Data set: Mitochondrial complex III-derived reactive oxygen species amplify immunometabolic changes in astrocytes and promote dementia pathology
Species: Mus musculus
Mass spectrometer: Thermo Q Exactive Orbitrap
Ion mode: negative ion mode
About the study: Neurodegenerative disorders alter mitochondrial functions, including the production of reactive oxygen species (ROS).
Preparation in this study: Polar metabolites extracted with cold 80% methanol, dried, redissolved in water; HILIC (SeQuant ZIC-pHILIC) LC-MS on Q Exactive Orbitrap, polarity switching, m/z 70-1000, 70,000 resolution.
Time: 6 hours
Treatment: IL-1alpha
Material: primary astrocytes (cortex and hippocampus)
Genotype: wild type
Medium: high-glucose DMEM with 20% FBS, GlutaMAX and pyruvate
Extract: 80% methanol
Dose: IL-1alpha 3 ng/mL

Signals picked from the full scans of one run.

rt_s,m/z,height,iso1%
923,193.952,3.6e4,-
923,194.901,2.8e4,-
923,275.872,2.6e4,-
925,641.928,1.5e5,26
925,663.911,7.7e4,-
925,466.104,4.3e4,-
925,761.888,4.1e4,-
925,543.965,4.1e4,-
925,277.938,3.1e4,-
925,380.433,2.9e4,70
925,352.849,2.6e4,-
925,783.869,2.3e4,-
926,191.016,1.6e5,-
926,191.012,1.1e5,-
926,442.017,1.1e5,-
926,154.965,8.3e4,-
926,320.461,8.3e4,27
926,440.413,2.5e4,-
927,272.471,1.1e5,-
927,264.952,1.1e5,-
927,302.482,8.0e4,-
927,739.906,5.1e4,-
927,543.948,4.1e4,-
927,429.422,3.2e4,-
929,323.146,1.4e5,12
929,262.039,6.3e4,-
929,625.956,4.6e4,-
929,421.123,3.2e4,-
929,255.913,2.6e4,-
929,386.033,2.6e4,-
930,253.924,3.6e4,-
931,252.924,2.9e5,-
931,234.913,1.6e5,-
931,312.891,8.7e4,-
931,348.912,3.6e4,-
932,247.046,1.4e5,-
932,116.983,3.1e4,-
934,185.045,7.3e4,-
934,141.056,3.5e4,-
935,330.901,7.4e4,-
935,96.973,2.6e4,-
935,376.099,2.2e4,-
936,414.851,2.6e4,-
936,149.061,2.5e4,-
938,145.092,4.1e4,-
938,690.058,2.9e4,-
939,156.895,3.7e4,-
939,137.987,3.5e4,-
939,162.041,3.0e4,-
939,401.992,2.8e4,-
939,158.893,2.2e4,-
940,234.872,8.0e4,-
940,162.893,5.2e4,-
940,236.870,4.8e4,-
940,160.893,3.6e4,-
940,159.894,3.1e4,-
940,236.953,2.7e4,-
940,161.894,2.4e4,-
941,240.871,1.2e5,-
941,238.870,8.7e4,-
941,237.871,8.3e4,-
941,242.873,5.0e4,-
943,460.998,4.3e4,-
943,408.962,2.3e4,-
944,385.016,8.2e4,-
944,145.092,5.8e4,-
944,145.093,4.2e4,-
944,407.068,3.6e4,-
944,622.992,3.4e4,-
944,135.031,3.1e4,-
944,348.983,3.1e4,-
944,156.925,2.9e4,-
944,145.087,2.8e4,-
944,173.045,2.3e4,-
945,402.995,1.6e5,-
945,601.011,1.3e5,19
945,347.060,6.9e4,-
945,203.056,6.0e4,-
945,373.194,5.4e4,-
945,239.871,4.7e4,-
945,411.150,4.4e4,-
946,289.010,3.0e5,18
946,287.110,2.2e5,17
946,363.021,1.0e5,19
946,175.025,9.9e4,-
946,126.056,5.8e4,-
946,185.090,5.3e4,-
946,369.113,5.0e4,-
946,188.056,2.3e4,-
946,323.028,2.3e4,-
948,319.063,1.6e5,-
948,243.075,1.3e5,-
948,313.186,5.8e4,-
948,720.963,3.5e4,-
948,396.853,2.6e4,-
949,265.057,3.2e5,-
949,325.065,1.5e5,16
949,698.986,7.6e4,-
949,482.980,4.7e4,-
950,227.101,1.4e5,-
950,170.046,6.5e4,-
950,135.031,3.6e4,-
950,429.050,2.6e4,-
950,103.004,2.3e4,-
951,204.033,2.3e5,-
951,232.902,3.7e4,-
951,289.107,3.2e4,-
951,127.076,2.5e4,-
951,191.033,2.4e4,-
953,147.102,3.7e4,-
953,445.024,3.5e4,-
953,281.031,2.4e4,-
954,249.026,3.8e4,-
954,96.973,2.5e4,-
954,294.029,2.2e4,-
955,241.086,5.1e4,-
958,94.981,9.4e4,-
959,154.928,9.9e4,-
960,215.020,2.5e4,-
962,156.912,1.3e5,-
962,158.910,6.6e4,-
962,191.028,4.4e4,-
962,135.031,4.1e4,-
962,96.973,2.4e4,-
965,348.912,2.3e4,-
967,135.031,3.6e4,-
967,173.095,3.3e4,-
967,118.041,2.3e4,-
968,110.036,2.2e4,-
969,127.040,1.6e5,-
969,159.965,2.6e4,-
971,191.029,4.0e4,-
971,174.954,3.9e4,-
971,101.036,2.9e4,-
971,130.957,2.9e4,-
971,72.009,2.4e4,-
972,467.034,4.8e4,-
972,489.018,4.6e4,-
972,134.943,3.2e4,-
973,231.063,9.0e4,-
973,413.022,6.4e4,-
973,543.170,5.9e4,-
973,313.931,4.6e4,-
973,128.018,2.6e4,-
973,510.983,2.5e4,-
973,258.082,2.4e4,-
974,347.216,1.2e5,-
974,353.072,9.6e4,20
974,369.058,8.1e4,-
974,286.912,7.1e4,-
974,209.934,6.2e4,-
974,467.175,5.2e4,-
974,154.947,4.9e4,-
974,383.193,4.4e4,-
974,473.030,3.3e4,-
974,489.157,3.1e4,-
974,211.931,2.6e4,-
974,487.014,2.6e4,-
974,236.953,2.5e4,-
976,293.063,3.4e5,6
976,391.040,1.3e5,-
976,445.193,1.0e5,-
976,156.078,7.3e4,-
976,489.001,4.7e4,-
976,239.140,4.2e4,-
976,211.078,4.1e4,-
976,435.074,4.1e4,-
976,619.304,3.7e4,-
976,510.998,3.1e4,-
976,309.037,2.6e4,-
976,316.117,2.6e4,-
976,429.206,2.5e4,-
977,210.931,2.5e5,-
977,209.081,1.3e5,-
977,174.102,1.2e5,-
977,369.198,9.8e4,-
977,565.152,3.5e4,-
977,288.909,3.5e4,-
977,233.060,2.9e4,-
978,235.953,2.2e5,-
978,237.124,9.7e4,-
978,135.031,3.3e4,-
979,315.116,1.5e5,-
979,397.119,6.0e4,-
979,337.110,6.0e4,-
979,232.924,4.2e4,-
979,485.026,2.9e4,-
979,451.048,2.8e4,-
979,173.114,2.5e4,-
981,154.062,6.6e4,-
982,375.066,8.1e4,-
983,146.046,1.6e5,-
983,132.030,9.9e4,-
983,215.033,5.6e4,-
983,145.062,5.6e4,-
983,191.013,3.3e4,-
983,169.098,2.8e4,-
983,236.902,2.3e4,-
984,135.031,4.1e4,-
984,121.041,3.1e4,-
